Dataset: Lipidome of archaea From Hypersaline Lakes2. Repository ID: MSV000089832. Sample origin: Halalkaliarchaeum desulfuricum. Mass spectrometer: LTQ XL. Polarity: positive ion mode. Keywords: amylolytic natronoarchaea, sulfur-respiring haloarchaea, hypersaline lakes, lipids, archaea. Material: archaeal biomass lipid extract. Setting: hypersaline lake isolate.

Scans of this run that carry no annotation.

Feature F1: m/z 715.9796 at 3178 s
<pre>
177.1735 (27)
207.8429 (14)
221.2283 (22)
251.9372 (25)
265.1910 (17)
295.9008 (35)
339.3187 (25)
353.0732 (17)
355.3013 (23)
376.9505 (29)
383.3906 (24)
397.4711 (10)
471.7496 (13)
506.6502 (10)
515.8932 (23)
550.4728 (12)
551.8040 (12)
590.9104 (100)
591.7650 (19)
638.8522 (11)
672.3978 (25)
694.0717 (18)
</pre>

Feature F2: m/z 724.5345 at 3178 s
<pre>
177.1781 (16)
251.8222 (27)
265.1676 (16)
273.8438 (19)
309.3100 (12)
339.2405 (18)
354.8080 (11)
376.8870 (11)
383.1998 (17)
398.7262 (13)
515.9062 (10)
582.5385 (12)
591.1650 (100)
592.1047 (16)
671.9862 (13)
672.7833 (19)
694.1893 (21)
695.2963 (11)
707.4225 (14)
708.2981 (10)
715.9980 (46)
716.7100 (28)
</pre>

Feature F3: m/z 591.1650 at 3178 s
<pre>
207.9716 (18)
221.2390 (29)
229.7510 (11)
251.8932 (45)
265.1917 (26)
274.2870 (12)
287.1742 (10)
309.1926 (26)
340.2563 (14)
389.4381 (8)
397.2507 (8)
472.4660 (14)
502.9596 (12)
525.2793 (15)
538.4788 (14)
547.2569 (50)
560.2715 (25)
569.0856 (42)
570.5704 (11)
575.4872 (15)
582.3841 (100)
583.4210 (49)
</pre>

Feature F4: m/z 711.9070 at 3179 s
<pre>
221.2486 (18)
265.2545 (11)
273.7071 (15)
282.3031 (11)
295.6941 (11)
309.3193 (10)
313.2382 (13)
341.7474 (12)
357.2169 (14)
363.9694 (14)
385.6850 (13)
407.7773 (10)
568.7525 (8)
583.6258 (10)
591.1113 (57)
606.0507 (11)
659.0698 (18)
659.8981 (12)
681.2119 (19)
693.2366 (8)
703.0494 (100)
703.7372 (65)
</pre>

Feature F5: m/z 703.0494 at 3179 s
<pre>
221.2415 (22)
251.8806 (10)
283.1964 (8)
309.2043 (16)
313.3218 (9)
317.9086 (12)
326.3436 (9)
341.9733 (58)
353.1978 (8)
357.3398 (20)
385.9799 (13)
388.3075 (8)
463.3553 (9)
471.7942 (8)
524.8223 (27)
582.0654 (8)
590.9295 (100)
591.7182 (28)
637.1163 (13)
659.2251 (24)
680.9428 (9)
681.6666 (10)
</pre>

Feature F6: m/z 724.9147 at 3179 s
<pre>
177.1834 (30)
221.1749 (35)
251.8088 (33)
265.1306 (26)
273.8319 (30)
295.8081 (22)
309.2453 (19)
326.3708 (17)
354.6549 (18)
355.3371 (19)
376.7326 (18)
383.3845 (25)
582.1905 (19)
590.9294 (94)
591.7020 (86)
671.9921 (21)
672.6635 (27)
694.1623 (41)
695.1590 (20)
715.5533 (58)
716.1639 (100)
716.7702 (78)
</pre>

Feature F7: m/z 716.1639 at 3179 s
<pre>
177.1251 (14)
221.2489 (16)
223.2166 (10)
243.1668 (13)
251.7229 (9)
295.8507 (14)
309.2583 (7)
339.3804 (14)
353.2735 (9)
355.1949 (13)
376.9957 (8)
421.1877 (14)
515.6768 (10)
531.2368 (15)
547.0104 (8)
559.9023 (10)
591.1844 (100)
641.5278 (8)
672.0157 (21)
694.2529 (32)
696.3930 (7)
713.9053 (11)
</pre>

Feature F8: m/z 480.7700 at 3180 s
<pre>
133.1136 (6)
221.1712 (11)
251.9272 (5)
265.3075 (5)
273.7399 (6)
283.0336 (8)
306.1099 (8)
335.2459 (5)
341.9081 (9)
363.7835 (9)
400.1574 (42)
460.4875 (7)
461.3535 (7)
462.3564 (7)
463.4639 (8)
469.0855 (100)
469.6859 (74)
470.7774 (8)
472.2088 (11)
473.1655 (9)
474.9422 (17)
478.4845 (6)
</pre>

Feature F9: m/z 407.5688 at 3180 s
<pre>
360.3896 (100)
361.4418 (25)
</pre>

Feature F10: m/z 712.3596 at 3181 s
<pre>
177.2155 (9)
221.1859 (12)
229.7431 (8)
273.7066 (7)
313.3250 (9)
326.2796 (7)
341.9214 (14)
353.2452 (7)
357.2216 (11)
364.1167 (16)
385.6932 (6)
407.8980 (6)
515.8351 (6)
590.8698 (21)
591.5867 (20)
650.0234 (7)
659.2007 (16)
681.2753 (16)
694.6333 (10)
703.0178 (100)
703.7244 (69)
704.7734 (6)
</pre>

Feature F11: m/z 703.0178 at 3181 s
<pre>
177.1690 (30)
229.8701 (28)
251.9751 (28)
265.1181 (53)
273.7756 (25)
295.7399 (36)
313.2837 (27)
319.7269 (34)
341.9777 (58)
357.3249 (30)
363.7682 (40)
407.8974 (36)
451.5200 (19)
568.7847 (28)
577.2601 (27)
582.2957 (22)
590.8599 (100)
591.4896 (54)
592.1252 (29)
637.3331 (28)
659.1401 (50)
681.1965 (57)
</pre>

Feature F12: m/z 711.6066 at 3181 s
<pre>
177.1786 (14)
221.2240 (13)
229.7848 (13)
251.7771 (16)
265.2331 (12)
273.8271 (14)
309.3145 (8)
313.2490 (14)
319.9406 (10)
326.3913 (7)
341.9710 (18)
357.1952 (11)
363.9544 (23)
385.7446 (11)
407.9518 (13)
591.1139 (56)
592.0901 (12)
658.9670 (13)
659.7400 (9)
681.2823 (22)
694.3436 (12)
703.2480 (100)
</pre>

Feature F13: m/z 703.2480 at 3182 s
<pre>
221.2267 (29)
229.7816 (42)
251.7329 (9)
265.2133 (17)
273.8381 (21)
320.0042 (14)
341.8607 (52)
357.1896 (14)
363.7986 (19)
385.7953 (13)
397.7729 (11)
494.0727 (9)
524.7438 (11)
551.9827 (11)
568.7739 (19)
590.9740 (100)
591.6634 (25)
612.4438 (9)
621.1887 (11)
659.3029 (26)
660.1931 (12)
681.3035 (43)
</pre>

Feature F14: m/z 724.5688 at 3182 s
<pre>
229.7863 (18)
273.8305 (18)
309.3159 (20)
326.3058 (8)
339.2834 (19)
353.2160 (11)
355.0718 (14)
376.9966 (16)
383.2378 (12)
398.6681 (14)
591.1016 (100)
592.1917 (12)
663.5469 (9)
672.0574 (12)
672.6614 (20)
694.2597 (26)
695.3361 (10)
707.6101 (9)
708.4215 (8)
713.7526 (13)
715.1468 (15)
716.1896 (78)
</pre>

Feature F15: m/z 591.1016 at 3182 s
<pre>
177.0840 (20)
179.2277 (14)
207.8533 (29)
229.9515 (29)
265.1432 (15)
273.7087 (61)
295.7997 (46)
317.7985 (15)
397.4210 (16)
428.4077 (16)
441.3047 (15)
449.2548 (16)
472.4924 (19)
503.5906 (18)
538.1481 (14)
546.8817 (44)
547.7045 (66)
560.4784 (29)
569.3354 (86)
573.1818 (16)
582.5594 (100)
583.6554 (31)
</pre>

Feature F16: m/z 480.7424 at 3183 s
<pre>
97.1334 (9)
199.2295 (7)
221.2709 (10)
229.8424 (8)
243.1405 (8)
265.2051 (6)
273.7709 (6)
306.0511 (6)
341.7661 (9)
364.1045 (9)
380.8187 (6)
400.1969 (41)
459.3167 (7)
460.3140 (6)
461.4532 (11)
463.4595 (7)
469.0530 (100)
469.7282 (81)
470.9535 (7)
472.4948 (15)
474.8186 (14)
478.3593 (7)
</pre>

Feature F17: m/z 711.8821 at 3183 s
<pre>
177.1541 (13)
229.7787 (16)
265.3007 (9)
295.6860 (10)
309.2261 (9)
313.3645 (9)
317.8423 (8)
319.8782 (9)
341.7584 (11)
342.4047 (6)
357.2163 (16)
363.9572 (16)
385.9181 (18)
407.9221 (8)
591.1592 (59)
592.1683 (11)
659.2204 (15)
660.1808 (7)
681.2491 (16)
694.6148 (10)
703.0706 (100)
703.7307 (42)
</pre>

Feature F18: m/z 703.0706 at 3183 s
<pre>
177.2243 (19)
221.2157 (22)
229.7869 (21)
251.0963 (12)
265.3337 (13)
273.0234 (11)
294.7351 (11)
319.7253 (17)
326.3910 (11)
342.1320 (55)
357.1570 (17)
363.8975 (36)
385.7097 (11)
407.8734 (13)
450.0350 (10)
488.9687 (13)
529.2725 (10)
568.4360 (11)
582.6332 (10)
591.0776 (100)
659.0264 (21)
681.1054 (31)
</pre>

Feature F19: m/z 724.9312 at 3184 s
<pre>
221.2316 (26)
229.7954 (20)
251.8674 (26)
265.2774 (13)
273.8009 (22)
295.8240 (17)
309.2933 (14)
339.3315 (17)
354.7964 (19)
377.0475 (21)
398.6816 (12)
515.9484 (13)
590.9430 (69)
591.6411 (49)
672.1981 (22)
673.3227 (11)
694.2000 (21)
706.9385 (13)
707.8010 (13)
714.9637 (12)
716.0261 (100)
716.7359 (36)
</pre>

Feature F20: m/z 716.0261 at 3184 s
<pre>
223.2343 (16)
229.7546 (32)
238.2119 (37)
251.7846 (37)
273.8747 (33)
295.6870 (16)
326.2136 (32)
339.2814 (29)
340.2768 (16)
377.0021 (32)
383.3033 (20)
443.4285 (17)
464.1152 (21)
471.7210 (38)
582.3403 (40)
591.0125 (100)
591.7632 (15)
602.0555 (17)
671.0043 (19)
672.1035 (60)
691.5128 (21)
693.9734 (30)
</pre>

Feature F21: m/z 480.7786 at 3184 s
<pre>
221.2119 (5)
251.7946 (5)
273.7682 (3)
295.8203 (3)
305.9475 (3)
320.8268 (3)
342.0248 (4)
363.8478 (4)
386.1156 (4)
400.1911 (25)
461.2722 (3)
462.1892 (4)
463.3205 (3)
469.3076 (100)
470.5666 (7)
471.5219 (3)
472.5465 (9)
474.8562 (11)
478.5375 (4)
</pre>

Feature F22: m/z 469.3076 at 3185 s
<pre>
155.1083 (5)
177.1168 (13)
199.2137 (16)
221.2800 (23)
229.8182 (4)
265.1610 (8)
270.9137 (20)
313.2054 (7)
315.0423 (6)
319.8160 (8)
320.9465 (4)
329.7324 (13)
342.1299 (13)
344.3431 (4)
357.3378 (6)
358.7847 (5)
364.8655 (6)
385.8697 (5)
394.4303 (100)
395.2910 (18)
459.1460 (11)
461.9859 (5)
</pre>

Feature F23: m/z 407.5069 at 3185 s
<pre>
360.3765 (100)
361.4004 (22)
</pre>

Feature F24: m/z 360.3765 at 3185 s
<pre>
228.8284 (100)
272.7768 (10)
315.1654 (9)
343.1768 (20)
</pre>

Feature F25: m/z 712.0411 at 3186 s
<pre>
177.1226 (8)
221.2253 (7)
251.7617 (8)
265.3154 (4)
295.6830 (5)
309.2642 (4)
313.3243 (8)
319.9946 (6)
341.9689 (9)
357.3452 (8)
363.7302 (7)
385.9823 (8)
407.7211 (4)
590.8926 (21)
591.6555 (16)
592.6476 (4)
650.0729 (4)
659.3037 (13)
680.9780 (4)
681.7650 (7)
693.9998 (5)
703.2471 (100)
</pre>

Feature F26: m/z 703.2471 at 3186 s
<pre>
265.2130 (18)
284.3139 (22)
295.8747 (38)
319.8559 (27)
326.2764 (25)
341.7286 (37)
353.3830 (23)
357.3157 (33)
363.9685 (70)
407.9882 (72)
429.9196 (24)
449.7729 (18)
517.8790 (19)
568.3914 (19)
582.4763 (22)
590.9050 (100)
591.5693 (37)
612.6479 (19)
637.0816 (31)
659.0668 (36)
672.7912 (23)
681.1178 (75)
</pre>

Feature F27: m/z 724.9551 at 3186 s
<pre>
177.1713 (16)
221.2455 (17)
251.8674 (17)
265.2018 (12)
309.2334 (10)
339.4031 (10)
353.2889 (8)
354.7263 (8)
376.8496 (16)
383.2594 (9)
399.0588 (13)
515.8530 (8)
590.9455 (41)
591.6061 (38)
672.3630 (15)
694.0457 (17)
694.7682 (11)
707.2657 (13)
714.0745 (9)
715.2702 (16)
716.2722 (100)
717.1213 (9)
</pre>

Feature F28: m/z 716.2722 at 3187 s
<pre>
199.2444 (27)
207.7549 (20)
251.9741 (26)
272.7922 (17)
332.9446 (24)
339.2046 (11)
354.7196 (26)
376.9185 (31)
396.7763 (14)
487.0907 (11)
506.4051 (12)
546.9129 (12)
569.1135 (12)
582.4041 (25)
591.0726 (100)
591.8096 (13)
603.0899 (15)
650.5668 (14)
662.6995 (19)
672.3864 (15)
684.7024 (11)
694.3457 (27)
</pre>

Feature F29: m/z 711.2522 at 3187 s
<pre>
177.1521 (21)
221.2168 (23)
229.7697 (28)
251.8931 (25)
265.1941 (20)
295.9916 (16)
309.3399 (20)
313.2627 (18)
319.9499 (16)
341.9863 (40)
357.3131 (18)
363.9331 (33)
385.7421 (20)
407.8675 (12)
591.1324 (100)
592.0126 (15)
659.2068 (54)
681.1849 (33)
694.2545 (22)
695.1087 (14)
703.0018 (77)
703.6571 (32)
</pre>

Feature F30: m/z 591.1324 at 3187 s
<pre>
133.0919 (27)
229.7612 (17)
251.7344 (100)
265.2009 (29)
265.9488 (13)
273.9822 (31)
282.3480 (10)
287.3431 (20)
295.9311 (27)
309.3018 (19)
316.7156 (10)
344.1154 (13)
353.4263 (20)
502.9872 (17)
529.5753 (16)
538.6111 (42)
547.1118 (63)
560.8480 (12)
568.8435 (63)
569.5125 (32)
582.3442 (51)
583.1162 (45)
</pre>
